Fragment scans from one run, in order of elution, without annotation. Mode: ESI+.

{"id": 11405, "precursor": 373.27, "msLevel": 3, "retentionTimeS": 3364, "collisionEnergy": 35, "peak_list": [[188.0938, 224], [214.1163, 30], [226.1195, 233], [242.0733, 127], [260.1634, 999], [301.3117, 26], [311.1081, 56]]}

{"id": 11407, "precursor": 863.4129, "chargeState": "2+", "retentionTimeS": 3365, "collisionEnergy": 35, "peak_list": [[546.1107, 51], [573.9572, 174], [836.5030, 53], [970.9514, 60], [1010.4847, 113], [1152.5232, 493], [1398.6300, 65], [1497.3402, 999], [1498.1433, 101], [1498.8062, 61]]}

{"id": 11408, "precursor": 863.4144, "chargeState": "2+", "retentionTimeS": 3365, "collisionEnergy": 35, "peak_list": [[803.9992, 999], [814.5146, 270], [817.4713, 717], [840.5468, 321], [845.4138, 366], [851.7449, 701], [894.5643, 334], [969.6630, 537], [1017.8998, 270], [1562.9027, 339]]}

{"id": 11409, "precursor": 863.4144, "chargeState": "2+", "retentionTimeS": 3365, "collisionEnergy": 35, "peak_list": [[411.1971, 33], [574.0950, 257], [749.8505, 37], [964.3297, 45], [969.9397, 44], [1137.4717, 33], [1152.5768, 351], [1153.6372, 529], [1497.4629, 485], [1498.5647, 999]]}

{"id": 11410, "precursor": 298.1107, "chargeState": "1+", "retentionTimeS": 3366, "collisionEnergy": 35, "peak_list": [[133.9281, 29], [150.0325, 45], [165.9904, 413], [167.0763, 449], [250.1102, 172], [251.1490, 316], [252.1100, 288], [253.0771, 745], [279.9883, 438], [280.9661, 999]]}

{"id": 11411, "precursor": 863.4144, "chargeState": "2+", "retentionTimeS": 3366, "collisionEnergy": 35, "peak_list": [[575.6912, 162], [662.6920, 96], [715.0703, 103], [961.2578, 129], [1152.8370, 297], [1153.7751, 459], [1154.6879, 242], [1498.0817, 273], [1499.0383, 954], [1499.7936, 999]]}

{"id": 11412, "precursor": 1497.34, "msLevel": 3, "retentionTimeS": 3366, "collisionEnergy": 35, "peak_list": [[1484.6505, 999]]}

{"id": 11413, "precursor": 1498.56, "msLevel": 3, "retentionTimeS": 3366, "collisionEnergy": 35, "peak_list": [[796.9733, 511], [924.6302, 999], [1217.0796, 670]]}

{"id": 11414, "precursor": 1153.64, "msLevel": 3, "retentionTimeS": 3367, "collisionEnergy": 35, "peak_list": [[481.4750, 58], [568.0518, 74], [642.1174, 87], [662.4360, 56], [824.9817, 62], [877.9850, 53], [906.5137, 219], [907.5317, 127], [924.3922, 999], [925.4563, 717]]}

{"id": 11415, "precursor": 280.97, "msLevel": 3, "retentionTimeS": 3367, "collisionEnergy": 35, "peak_list": [[205.1080, 58], [252.9890, 999], [262.9833, 22]]}

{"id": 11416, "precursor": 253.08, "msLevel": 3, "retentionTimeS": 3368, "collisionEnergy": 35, "peak_list": [[104.0503, 125], [104.9671, 82], [158.8709, 32], [160.0335, 162], [170.1900, 39], [187.1342, 22], [204.2861, 521], [205.0557, 999], [208.1771, 555]]}

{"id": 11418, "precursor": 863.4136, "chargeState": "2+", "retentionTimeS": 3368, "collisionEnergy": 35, "peak_list": [[574.2180, 118], [924.5412, 52], [934.6485, 24], [1072.4045, 21], [1152.5129, 406], [1315.7833, 34], [1398.2217, 26], [1497.4535, 999], [1498.4847, 23]]}

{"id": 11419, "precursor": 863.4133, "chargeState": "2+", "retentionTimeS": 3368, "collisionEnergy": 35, "peak_list": [[683.4723, 466], [810.5536, 435], [834.8340, 999], [840.6911, 440], [924.4744, 387], [993.4172, 533], [1002.4800, 408], [1152.4465, 744], [1283.9648, 430], [1497.4980, 939]]}

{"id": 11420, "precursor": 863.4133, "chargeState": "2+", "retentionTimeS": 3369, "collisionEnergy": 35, "peak_list": [[411.2719, 49], [574.1353, 143], [575.2026, 50], [886.2896, 37], [924.4477, 45], [1152.6003, 436], [1153.6021, 253], [1398.6191, 32], [1497.4713, 999], [1498.5793, 834]]}

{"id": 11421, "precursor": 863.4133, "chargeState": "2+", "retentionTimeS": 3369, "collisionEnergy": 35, "peak_list": [[574.1089, 81], [889.4990, 52], [925.5137, 54], [940.7858, 66], [970.9841, 51], [1152.5325, 77], [1153.4625, 162], [1154.4651, 182], [1498.3074, 492], [1499.4379, 999]]}

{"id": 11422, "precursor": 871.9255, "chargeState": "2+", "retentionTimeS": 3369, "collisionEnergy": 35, "peak_list": [[706.2919, 705], [745.3204, 508], [754.2006, 545], [767.2485, 685], [808.8281, 565], [885.7952, 666], [906.4520, 772], [941.9893, 890], [988.6130, 999], [1269.3309, 736]]}

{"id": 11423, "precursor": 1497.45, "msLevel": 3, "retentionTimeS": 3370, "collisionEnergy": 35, "peak_list": [[710.0777, 508], [1187.0267, 441], [1204.7570, 333], [1300.2374, 718], [1389.6221, 999]]}

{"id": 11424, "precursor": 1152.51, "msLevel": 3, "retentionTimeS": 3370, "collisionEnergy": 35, "peak_list": [[549.1381, 51], [591.6631, 37], [598.6700, 49], [612.4203, 55], [639.5482, 37], [683.2700, 84], [825.4131, 82], [858.5978, 32], [906.2336, 369], [924.4064, 999]]}

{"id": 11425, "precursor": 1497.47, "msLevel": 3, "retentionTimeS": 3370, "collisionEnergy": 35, "peak_list": [[439.6689, 999], [738.9003, 915]]}

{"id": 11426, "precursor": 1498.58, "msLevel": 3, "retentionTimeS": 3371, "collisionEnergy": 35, "peak_list": [[696.6044, 236], [740.4534, 631], [1105.6609, 999], [1189.8063, 378], [1283.6156, 961], [1321.2439, 918]]}

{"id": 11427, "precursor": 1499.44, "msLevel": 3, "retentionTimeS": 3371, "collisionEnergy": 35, "peak_list": [[1319.8885, 318], [1480.8213, 999]]}

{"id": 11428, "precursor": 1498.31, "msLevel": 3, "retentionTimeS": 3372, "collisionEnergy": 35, "peak_list": [[1397.8547, 999]]}

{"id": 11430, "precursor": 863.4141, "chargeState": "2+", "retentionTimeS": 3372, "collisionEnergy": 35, "peak_list": [[586.9611, 446], [672.7021, 342], [689.3675, 367], [821.4330, 999], [836.0887, 442], [845.4972, 363], [1053.8789, 529], [1070.7776, 533], [1104.4237, 519], [1688.1858, 694]]}

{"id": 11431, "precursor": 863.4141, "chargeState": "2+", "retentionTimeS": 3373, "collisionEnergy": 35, "peak_list": [[411.2378, 47], [574.2107, 144], [840.2181, 42], [924.5003, 40], [1152.5020, 468], [1153.6299, 216], [1399.3391, 40], [1496.8257, 43], [1497.4686, 999], [1498.5674, 653]]}

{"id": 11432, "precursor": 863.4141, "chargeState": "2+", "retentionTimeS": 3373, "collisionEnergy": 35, "peak_list": [[574.1575, 62], [575.1804, 50], [799.0851, 42], [925.6045, 39], [1108.5430, 34], [1153.4091, 237], [1154.4868, 175], [1400.4181, 40], [1498.4406, 410], [1499.6282, 999]]}

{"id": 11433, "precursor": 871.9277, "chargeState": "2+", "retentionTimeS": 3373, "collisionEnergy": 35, "peak_list": [[699.2239, 298], [829.6256, 312], [854.7352, 426], [910.4012, 559], [942.8481, 999], [968.0710, 527], [1006.2229, 672], [1112.7141, 646], [1291.6857, 326], [1301.6824, 330]]}

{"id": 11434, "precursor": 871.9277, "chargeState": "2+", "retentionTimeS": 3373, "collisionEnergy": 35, "peak_list": [[641.2351, 399], [644.7132, 538], [808.2019, 423], [848.5272, 570], [850.3064, 569], [972.7744, 390], [1019.8111, 999], [1039.0139, 438], [1221.1802, 455], [1656.5365, 864]]}

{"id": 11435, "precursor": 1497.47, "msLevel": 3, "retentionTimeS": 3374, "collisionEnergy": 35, "peak_list": [[616.3456, 737], [1398.3105, 999]]}

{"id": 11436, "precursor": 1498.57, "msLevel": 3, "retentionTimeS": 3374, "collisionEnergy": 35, "peak_list": [[574.0598, 333], [689.6414, 991], [825.5443, 919], [924.3121, 999], [935.8164, 727], [1069.2762, 546]]}

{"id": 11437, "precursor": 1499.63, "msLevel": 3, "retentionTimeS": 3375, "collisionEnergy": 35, "peak_list": [[779.3282, 999], [925.4025, 985], [1052.0892, 916]]}

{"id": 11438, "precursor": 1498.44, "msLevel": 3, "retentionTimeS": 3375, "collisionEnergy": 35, "peak_list": [[531.5275, 213], [624.5287, 197], [1131.6223, 999], [1328.8893, 416], [1379.2777, 220]]}

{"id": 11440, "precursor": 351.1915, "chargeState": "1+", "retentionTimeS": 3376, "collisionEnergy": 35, "peak_list": [[132.0171, 56], [166.0477, 51], [192.1200, 171], [219.9599, 999], [333.1209, 153]]}

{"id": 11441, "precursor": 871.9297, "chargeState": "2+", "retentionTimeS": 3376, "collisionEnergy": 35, "peak_list": [[678.4482, 658], [754.3262, 624], [981.1088, 672], [1005.9782, 753], [1018.0173, 999], [1027.9541, 579], [1037.9709, 697], [1048.1746, 571], [1142.5549, 616], [1234.8533, 608]]}

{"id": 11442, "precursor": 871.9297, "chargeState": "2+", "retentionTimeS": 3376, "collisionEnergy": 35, "peak_list": [[373.5002, 251], [475.3965, 296], [679.2489, 338], [733.2370, 999], [790.3885, 373], [847.0175, 430], [861.1926, 591], [941.5226, 350], [1010.9514, 424], [1238.5764, 256]]}

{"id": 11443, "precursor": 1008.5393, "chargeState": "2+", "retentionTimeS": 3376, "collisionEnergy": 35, "peak_list": [[1894.4774, 643], [1901.5563, 317], [1937.6190, 771], [1951.4781, 260], [1966.5812, 999], [1970.5406, 277], [1974.7147, 290], [1981.6700, 215], [1985.9210, 230], [1988.6830, 352]]}

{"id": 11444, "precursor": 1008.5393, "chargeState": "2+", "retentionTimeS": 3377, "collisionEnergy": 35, "peak_list": [[1778.2606, 481], [1841.1869, 490], [1892.7762, 427], [1896.1394, 389], [1937.8871, 367], [1959.5038, 485], [1963.0564, 999], [1982.1858, 437], [1983.9698, 502], [1998.1614, 974]]}

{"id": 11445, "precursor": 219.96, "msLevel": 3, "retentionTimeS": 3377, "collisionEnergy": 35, "peak_list": [[192.1234, 999]]}

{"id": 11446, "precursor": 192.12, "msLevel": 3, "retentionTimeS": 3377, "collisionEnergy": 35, "peak_list": [[119.9548, 999]]}

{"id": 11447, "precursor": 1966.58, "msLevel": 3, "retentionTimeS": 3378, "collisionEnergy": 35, "peak_list": [[1870.8862, 811], [1871.5750, 417], [1910.3599, 649], [1916.8706, 855], [1922.1472, 400], [1924.8447, 620], [1929.5618, 431], [1943.8237, 394], [1948.0437, 669], [1961.7131, 999]]}

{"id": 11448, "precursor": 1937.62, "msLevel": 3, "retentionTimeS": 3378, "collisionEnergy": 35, "peak_list": [[1815.7458, 184], [1856.0569, 180], [1885.8889, 311], [1897.8650, 216], [1902.9221, 223], [1911.3157, 133], [1913.9895, 160], [1921.7754, 999], [1928.5657, 130], [1933.4934, 165]]}

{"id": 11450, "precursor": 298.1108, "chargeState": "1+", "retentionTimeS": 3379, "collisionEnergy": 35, "peak_list": [[149.9874, 70], [166.1104, 105], [204.1112, 45], [250.1657, 337], [252.0311, 776], [279.9896, 999]]}

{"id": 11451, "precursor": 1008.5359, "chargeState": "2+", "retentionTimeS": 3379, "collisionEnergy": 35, "peak_list": [[1935.3167, 223], [1943.9949, 296], [1953.3690, 811], [1965.3929, 479], [1966.5736, 567], [1971.7341, 509], [1978.4430, 999], [1980.8627, 373], [1989.4381, 342], [1996.1146, 442]]}

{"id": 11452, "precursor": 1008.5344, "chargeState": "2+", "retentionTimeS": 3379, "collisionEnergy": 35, "peak_list": [[1913.0261, 549], [1939.1002, 398], [1949.9454, 281], [1961.6212, 388], [1968.7433, 351], [1972.7175, 562], [1973.9020, 314], [1977.0682, 331], [1989.6667, 999], [1999.3082, 271]]}

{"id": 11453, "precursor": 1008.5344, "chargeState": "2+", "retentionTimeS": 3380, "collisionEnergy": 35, "peak_list": [[1941.5433, 534], [1943.7289, 937], [1950.0123, 397], [1962.7668, 373], [1965.6149, 563], [1976.6566, 913], [1979.0339, 344], [1983.8678, 819], [1988.2440, 999], [1999.1759, 844]]}

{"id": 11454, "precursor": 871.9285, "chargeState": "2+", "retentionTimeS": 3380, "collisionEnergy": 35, "peak_list": [[706.2991, 739], [828.0295, 339], [833.1402, 554], [854.8635, 374], [855.8038, 389], [907.9822, 613], [965.4129, 637], [1073.1636, 999], [1112.3573, 599], [1167.0466, 621]]}

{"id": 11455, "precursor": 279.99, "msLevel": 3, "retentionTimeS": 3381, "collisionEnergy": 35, "peak_list": [[204.0116, 39], [252.0867, 999]]}

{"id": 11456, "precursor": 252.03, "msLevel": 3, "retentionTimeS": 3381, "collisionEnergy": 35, "peak_list": [[104.0101, 53], [148.0811, 28], [159.0029, 69], [176.1348, 23], [186.0822, 61], [203.9996, 999], [207.1065, 206]]}

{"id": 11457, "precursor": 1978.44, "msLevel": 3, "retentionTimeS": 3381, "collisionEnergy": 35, "peak_list": [[1905.4597, 393], [1930.4043, 259], [1934.6077, 296], [1947.7151, 999], [1959.9851, 237], [1961.7292, 212], [1966.2766, 215], [1970.6042, 853], [1972.5034, 889], [1978.4302, 216]]}

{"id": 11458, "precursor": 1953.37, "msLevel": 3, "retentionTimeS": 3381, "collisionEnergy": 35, "peak_list": [[1798.9150, 185], [1884.6924, 258], [1910.5127, 158], [1912.5696, 91], [1914.9463, 999], [1919.9475, 160], [1922.2876, 142], [1928.9441, 104], [1929.8333, 144], [1933.2190, 256]]}

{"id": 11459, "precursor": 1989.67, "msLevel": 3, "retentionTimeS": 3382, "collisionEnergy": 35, "peak_list": [[1905.9053, 458], [1928.4932, 452], [1942.7466, 222], [1949.5024, 268], [1953.8262, 337], [1960.6125, 200], [1963.8162, 999], [1976.5312, 212], [1977.3435, 192], [1985.4612, 358]]}

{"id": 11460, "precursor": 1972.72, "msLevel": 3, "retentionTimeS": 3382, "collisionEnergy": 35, "peak_list": [[1911.1580, 255], [1922.4905, 372], [1924.3506, 234], [1926.7336, 874], [1936.5476, 579], [1941.3640, 378], [1959.0396, 306], [1959.6770, 999], [1964.8464, 191], [1968.4092, 230]]}

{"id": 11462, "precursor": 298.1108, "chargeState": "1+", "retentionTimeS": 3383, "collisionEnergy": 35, "peak_list": [[149.9811, 61], [166.0915, 76], [204.1264, 46], [250.1458, 363], [252.0141, 816], [279.9597, 999]]}

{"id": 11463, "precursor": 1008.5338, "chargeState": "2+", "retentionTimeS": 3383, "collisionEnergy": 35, "peak_list": [[1922.1014, 29], [1995.4352, 999]]}

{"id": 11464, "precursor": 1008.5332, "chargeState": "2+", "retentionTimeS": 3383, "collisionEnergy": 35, "peak_list": [[1912.0481, 410], [1960.4442, 522], [1968.9001, 770], [1971.0040, 421], [1976.4734, 397], [1986.0837, 473], [1988.7649, 421], [1989.4695, 771], [1993.3483, 999], [1995.8649, 517]]}

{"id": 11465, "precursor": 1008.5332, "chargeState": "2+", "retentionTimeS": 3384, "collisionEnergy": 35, "peak_list": [[1851.8020, 520], [1869.5660, 393], [1954.2098, 474], [1964.4362, 999], [1972.4460, 459], [1974.5652, 446], [1976.2050, 499], [1983.8900, 912], [1990.5743, 399], [1998.3632, 548]]}

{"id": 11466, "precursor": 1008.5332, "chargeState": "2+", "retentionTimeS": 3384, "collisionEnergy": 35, "peak_list": [[1935.3624, 505], [1936.2048, 143], [1957.8391, 173], [1960.6512, 463], [1970.0095, 999], [1981.3884, 125], [1985.4591, 266], [1988.9901, 159], [1992.3715, 499], [1994.6639, 212]]}

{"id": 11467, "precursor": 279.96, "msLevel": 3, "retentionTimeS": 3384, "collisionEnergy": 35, "peak_list": [[204.0085, 42], [252.0003, 999]]}

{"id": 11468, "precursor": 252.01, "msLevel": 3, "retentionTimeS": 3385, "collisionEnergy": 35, "peak_list": [[103.9947, 53], [158.9995, 85], [186.0809, 76], [204.0015, 999], [207.0626, 290], [234.6971, 26]]}

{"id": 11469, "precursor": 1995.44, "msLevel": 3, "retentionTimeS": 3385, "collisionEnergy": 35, "peak_list": [[1933.6724, 298], [1951.0959, 341], [1952.0686, 297], [1955.9165, 355], [1958.3000, 417], [1960.8625, 346], [1977.4453, 247], [1981.6194, 526], [1984.0425, 303], [1988.1086, 999]]}

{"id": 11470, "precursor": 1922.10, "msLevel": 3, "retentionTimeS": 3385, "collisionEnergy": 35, "peak_list": [[1827.5381, 221], [1852.8989, 825], [1866.7898, 999], [1887.1018, 351], [1889.5342, 152], [1890.8589, 119], [1897.3938, 907], [1898.8372, 235], [1905.3506, 226], [1913.9045, 185]]}

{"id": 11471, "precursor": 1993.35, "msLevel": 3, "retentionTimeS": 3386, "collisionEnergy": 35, "peak_list": [[1946.2764, 582], [1954.3357, 526], [1958.8088, 534], [1963.5540, 403], [1972.3582, 485], [1981.4177, 365], [1982.5312, 324], [1985.1042, 602], [1987.1316, 999], [1990.0056, 451]]}

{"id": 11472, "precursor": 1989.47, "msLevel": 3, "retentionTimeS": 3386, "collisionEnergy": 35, "peak_list": [[1891.0391, 220], [1944.4492, 484], [1948.3467, 306], [1951.3054, 482], [1954.3420, 216], [1960.5300, 525], [1970.2546, 717], [1976.2639, 999], [1980.9329, 232], [1982.0193, 225]]}

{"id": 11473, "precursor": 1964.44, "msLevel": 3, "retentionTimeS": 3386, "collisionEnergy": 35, "peak_list": [[1871.5833, 562], [1887.1792, 339], [1894.5767, 291], [1924.6379, 288], [1928.1982, 304], [1933.6428, 418], [1937.5249, 999], [1939.7107, 314], [1953.7446, 451], [1956.0024, 283]]}

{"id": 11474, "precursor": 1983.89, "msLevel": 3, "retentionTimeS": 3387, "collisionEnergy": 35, "peak_list": [[1858.3623, 724], [1912.5393, 747], [1926.6609, 473], [1955.6985, 591], [1957.5632, 717], [1959.8552, 590], [1967.8601, 999], [1968.6421, 446], [1976.5315, 408], [1980.4565, 834]]}

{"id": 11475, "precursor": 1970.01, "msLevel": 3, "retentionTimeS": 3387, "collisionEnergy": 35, "peak_list": [[1831.1836, 181], [1857.4517, 244], [1911.2131, 775], [1911.8186, 208], [1925.3289, 958], [1927.3428, 999], [1943.6311, 162], [1959.0208, 980], [1963.6975, 210], [1966.6462, 180]]}

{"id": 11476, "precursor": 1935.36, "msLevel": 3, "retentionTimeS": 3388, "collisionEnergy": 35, "peak_list": [[1778.3230, 238], [1843.5774, 189], [1883.9465, 320], [1890.9824, 317], [1893.6299, 274], [1906.0327, 284], [1911.4951, 241], [1915.2249, 999], [1921.1682, 207], [1924.2913, 179]]}

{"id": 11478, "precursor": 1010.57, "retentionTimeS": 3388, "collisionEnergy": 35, "peak_list": [[560.5475, 234], [845.2214, 199], [852.8274, 234], [862.1296, 452], [879.6025, 999], [928.4622, 208], [934.3118, 313], [940.4856, 610], [988.2046, 737], [991.8810, 201]]}

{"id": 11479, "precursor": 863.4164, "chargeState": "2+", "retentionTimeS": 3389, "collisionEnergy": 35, "peak_list": [[411.2782, 78], [574.1496, 182], [694.2415, 65], [839.9326, 92], [1028.1213, 69], [1076.7776, 95], [1152.5210, 673], [1491.2676, 62], [1496.7631, 114], [1497.5691, 999]]}

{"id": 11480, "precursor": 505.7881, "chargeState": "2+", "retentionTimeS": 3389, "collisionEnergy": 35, "peak_list": [[338.1297, 70], [359.2235, 88], [390.1513, 162], [440.2236, 194], [466.1931, 369], [545.3165, 487], [652.4238, 242], [673.3658, 123], [780.2040, 96], [879.5091, 999]]}

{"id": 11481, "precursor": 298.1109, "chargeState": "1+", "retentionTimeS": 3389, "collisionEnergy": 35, "peak_list": [[150.0872, 67], [165.9515, 60], [204.1565, 66], [250.1332, 247], [252.0714, 865], [279.9128, 999]]}

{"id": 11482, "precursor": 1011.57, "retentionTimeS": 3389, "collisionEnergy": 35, "peak_list": [[606.3857, 183], [787.6720, 226], [879.6324, 277], [880.4288, 999], [911.0013, 286], [916.7831, 233], [919.9052, 358], [942.9639, 279], [973.5432, 322], [995.6378, 302]]}

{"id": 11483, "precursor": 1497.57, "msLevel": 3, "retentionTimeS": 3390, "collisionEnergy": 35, "peak_list": [[1083.9633, 999]]}

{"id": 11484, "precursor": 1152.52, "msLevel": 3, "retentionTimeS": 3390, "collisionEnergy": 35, "peak_list": [[316.5717, 154], [592.8611, 414], [709.3608, 404], [901.4408, 566], [972.8005, 226], [1126.5795, 999]]}

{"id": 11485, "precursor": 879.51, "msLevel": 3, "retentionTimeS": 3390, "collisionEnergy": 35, "peak_list": [[414.0150, 95], [425.2429, 114], [443.3448, 155], [466.1544, 488], [556.4396, 92], [589.3600, 95], [635.3455, 127], [652.5227, 999], [780.4838, 185], [861.6391, 335]]}

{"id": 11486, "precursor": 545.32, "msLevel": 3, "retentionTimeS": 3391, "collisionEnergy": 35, "peak_list": [[159.1012, 21], [170.0172, 38], [231.0740, 79], [298.0886, 208], [315.1989, 411], [414.2142, 999], [511.5600, 20], [527.5153, 86], [528.3277, 30]]}

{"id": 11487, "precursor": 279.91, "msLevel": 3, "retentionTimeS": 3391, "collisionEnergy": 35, "peak_list": [[103.9761, 37], [204.0763, 79], [252.0349, 999]]}

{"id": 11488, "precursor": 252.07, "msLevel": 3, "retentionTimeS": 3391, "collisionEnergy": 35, "peak_list": [[103.9476, 84], [148.0972, 24], [159.0342, 62], [186.0049, 34], [204.0011, 999], [206.9891, 258]]}

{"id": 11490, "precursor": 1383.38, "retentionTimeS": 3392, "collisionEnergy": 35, "peak_list": [[578.7597, 343], [1111.5325, 438], [1191.4379, 503], [1206.3391, 444], [1278.3413, 559], [1321.8657, 759], [1324.8430, 611], [1337.5190, 332], [1340.1210, 511], [1365.6101, 999]]}

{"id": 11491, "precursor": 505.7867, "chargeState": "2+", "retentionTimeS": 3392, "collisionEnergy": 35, "peak_list": [[359.1504, 145], [390.1305, 196], [426.2780, 154], [466.2600, 428], [545.3906, 950], [652.4313, 405], [673.4968, 353], [780.2219, 153], [878.9617, 221], [879.6086, 999]]}

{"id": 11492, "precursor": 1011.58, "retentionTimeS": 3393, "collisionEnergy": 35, "peak_list": [[774.4102, 171], [880.4568, 429], [891.1582, 389], [922.9172, 630], [938.6024, 148], [946.1761, 999], [958.6770, 384], [988.8171, 200], [995.4558, 388], [996.7002, 320]]}

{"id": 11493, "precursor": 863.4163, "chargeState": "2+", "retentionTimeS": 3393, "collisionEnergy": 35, "peak_list": [[689.4667, 232], [735.8367, 224], [756.9195, 217], [829.1274, 190], [836.1582, 289], [854.7935, 269], [1010.9521, 226], [1152.4615, 479], [1497.4363, 999], [1702.7604, 319]]}

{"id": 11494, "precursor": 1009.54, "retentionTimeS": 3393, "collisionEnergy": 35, "peak_list": [[490.7660, 303], [561.2433, 268], [826.5051, 539], [848.2217, 359], [887.7798, 460], [904.5803, 292], [909.4683, 257], [933.6481, 503], [969.8386, 999], [986.5491, 575]]}

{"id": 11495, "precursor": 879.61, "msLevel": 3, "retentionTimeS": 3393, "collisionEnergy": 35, "peak_list": [[252.1308, 249], [315.2368, 255], [443.3094, 184], [466.3132, 597], [479.1271, 155], [652.4728, 999], [734.6828, 271], [780.2558, 714], [818.5118, 235], [861.5338, 453]]}

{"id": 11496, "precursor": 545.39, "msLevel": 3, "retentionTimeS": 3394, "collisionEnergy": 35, "peak_list": [[204.0468, 37], [298.3495, 263], [315.1097, 990], [414.1707, 999], [510.3998, 33], [511.2998, 51], [527.4251, 47], [528.2466, 112]]}

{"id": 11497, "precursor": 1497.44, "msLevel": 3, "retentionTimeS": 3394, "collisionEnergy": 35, "peak_list": [[901.0513, 410], [1360.2109, 999]]}

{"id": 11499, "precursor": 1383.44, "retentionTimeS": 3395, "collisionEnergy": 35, "peak_list": [[776.6384, 200], [996.6490, 148], [1062.9812, 340], [1109.7756, 394], [1236.6079, 416], [1291.4432, 248], [1330.1409, 999], [1339.6265, 532], [1340.3845, 724], [1365.8340, 392]]}

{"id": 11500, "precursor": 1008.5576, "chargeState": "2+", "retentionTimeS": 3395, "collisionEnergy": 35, "peak_list": [[1951.6360, 195], [1957.4128, 125], [1977.5939, 168], [1980.0227, 113], [1984.5658, 93], [1993.3503, 107], [1993.9661, 442], [1995.4257, 88], [1996.5319, 136], [1998.2955, 999]]}

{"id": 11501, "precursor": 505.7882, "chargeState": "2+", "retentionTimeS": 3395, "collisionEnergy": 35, "peak_list": [[341.4024, 127], [359.0847, 252], [459.3622, 150], [465.9094, 236], [545.3835, 792], [652.4483, 183], [673.5143, 210], [806.4373, 134], [879.3686, 999], [880.4023, 140]]}

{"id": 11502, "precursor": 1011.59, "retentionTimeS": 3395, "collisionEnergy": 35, "peak_list": [[583.6456, 482], [621.5566, 674], [673.4299, 777], [748.8245, 320], [791.5660, 587], [818.5380, 666], [885.2854, 332], [928.7926, 999], [962.7346, 338], [996.6526, 616]]}

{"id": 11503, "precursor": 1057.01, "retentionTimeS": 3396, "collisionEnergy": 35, "peak_list": [[377.3433, 211], [453.3680, 252], [621.5878, 204], [770.2700, 235], [781.9763, 220], [809.4224, 410], [908.4213, 241], [926.5068, 785], [975.5862, 999], [1024.1021, 257]]}

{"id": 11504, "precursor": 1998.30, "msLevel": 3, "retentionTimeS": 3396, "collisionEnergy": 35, "peak_list": [[1927.0730, 429], [1928.0137, 818], [1944.0920, 999], [1951.0557, 560], [1958.1487, 705], [1973.8093, 476], [1978.8799, 966], [1980.1084, 524], [1982.8694, 356], [1985.3887, 649]]}

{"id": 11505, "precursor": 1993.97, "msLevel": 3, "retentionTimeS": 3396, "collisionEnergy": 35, "peak_list": [[1873.4629, 132], [1874.2805, 231], [1910.7341, 273], [1940.1885, 176], [1970.7048, 196], [1976.4751, 135], [1980.2134, 185], [1985.7415, 999], [1987.7612, 135], [1989.5156, 290]]}

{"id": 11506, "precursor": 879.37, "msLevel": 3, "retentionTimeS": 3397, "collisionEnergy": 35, "peak_list": [[315.1500, 59], [443.1991, 127], [466.0771, 463], [521.4531, 82], [556.3705, 138], [623.8603, 50], [624.4715, 182], [652.3120, 999], [780.9177, 66], [861.6383, 280]]}

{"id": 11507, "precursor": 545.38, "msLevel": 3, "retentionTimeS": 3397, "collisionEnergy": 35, "peak_list": [[204.1600, 43], [298.4160, 468], [315.2487, 955], [383.8427, 81], [414.4161, 999], [499.6140, 43], [511.2164, 108], [527.2505, 101]]}

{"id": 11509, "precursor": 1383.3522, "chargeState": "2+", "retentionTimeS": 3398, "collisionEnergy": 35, "peak_list": [[1911.1183, 385], [1933.3445, 386], [1955.1735, 492], [1956.0087, 398], [1961.4584, 999], [1963.6254, 365], [1967.1151, 395], [1978.2369, 465], [1987.6981, 464], [1999.7006, 662]]}

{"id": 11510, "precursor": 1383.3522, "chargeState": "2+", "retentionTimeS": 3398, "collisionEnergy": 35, "peak_list": [[1948.7020, 176], [1965.8590, 197], [1976.4044, 175], [1977.8617, 319], [1981.7772, 999], [1983.3173, 621], [1994.4807, 292], [1996.6331, 458], [1997.7191, 843], [1999.7872, 259]]}

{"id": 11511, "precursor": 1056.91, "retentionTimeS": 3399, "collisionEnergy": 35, "peak_list": [[649.4559, 376], [685.9680, 483], [737.4970, 320], [840.5271, 305], [906.8945, 402], [947.1971, 737], [992.2129, 999], [1012.3892, 500], [1032.2954, 498], [1039.9426, 491]]}

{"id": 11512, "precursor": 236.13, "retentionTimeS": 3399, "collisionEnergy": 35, "peak_list": [[119.9376, 27], [166.0225, 999], [189.9081, 204], [217.9861, 475]]}

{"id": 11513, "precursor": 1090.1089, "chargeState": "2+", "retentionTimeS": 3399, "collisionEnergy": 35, "peak_list": [[1933.1105, 249], [1962.5647, 601], [1968.0599, 340], [1973.0979, 328], [1974.2452, 342], [1979.8407, 999], [1982.9202, 707], [1988.9768, 480], [1991.1840, 511], [1998.5739, 271]]}

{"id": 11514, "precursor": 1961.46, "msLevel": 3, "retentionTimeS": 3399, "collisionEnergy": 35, "peak_list": [[1824.1482, 130], [1850.8164, 47], [1905.7954, 74], [1916.2087, 69], [1917.5576, 63], [1920.3323, 999], [1929.0583, 46], [1947.5237, 82], [1948.4529, 219], [1957.7241, 106]]}

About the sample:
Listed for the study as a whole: food metagenome, blank sample
Instrument: LTQ-FT (Thermo Fisher Scientific)
This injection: food: Cheese (Parmesan); organism: food metagenome
Project: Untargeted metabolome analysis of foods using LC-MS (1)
